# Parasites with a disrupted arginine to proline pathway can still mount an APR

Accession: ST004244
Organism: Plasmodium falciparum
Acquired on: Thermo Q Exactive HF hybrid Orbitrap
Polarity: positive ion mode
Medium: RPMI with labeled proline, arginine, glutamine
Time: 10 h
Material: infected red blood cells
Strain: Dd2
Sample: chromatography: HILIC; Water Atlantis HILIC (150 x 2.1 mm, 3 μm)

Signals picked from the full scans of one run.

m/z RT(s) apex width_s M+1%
118.086 916 1.1e6 2 -
118.065 916 6.8e5 1 -
199.189 916 5.5e5 2 -
199.188 917 6.5e5 11 -
163.133 917 6.0e5 3 -
118.065 917 6.5e5 1 -
172.133 918 9.8e5 6 -
130.159 918 8.2e5 1 -
182.985 918 1.0e6 6 -
194.115 918 4.6e5 2 -
124.087 918 3.8e5 8 -
163.133 918 5.6e5 1 -
158.027 918 3.2e6 3 -
197.173 919 4.2e5 4 -
141.958 919 1.6e6 3 -
84.960 919 6.4e5 5 -
125.986 919 1.3e6 4 -
144.982 919 4.3e5 2 -
130.159 919 7.6e5 2 -
118.065 921 6.8e5 3 -
159.969 921 3.7e5 1 7
74.096 921 9.5e5 6 -
130.159 921 7.8e5 2 -
194.115 922 4.0e5 5 -
84.960 922 6.4e5 3 -
124.087 922 3.7e5 4 -
187.225 923 1.7e6 9 -
141.958 923 1.6e6 2 -
125.986 923 1.4e6 2 -
182.985 923 9.9e5 6 -
74.096 923 9.6e5 2 -
206.152 923 6.5e5 7 23
163.133 923 6.1e5 6 -
129.139 923 3.8e5 3 -
118.086 923 1.1e6 9 -
158.027 923 3.4e6 4 -
216.085 923 1.8e6 12 -
141.000 923 1.1e6 8 -
77.038 923 3.7e5 24 -
141.958 924 1.5e6 2 -
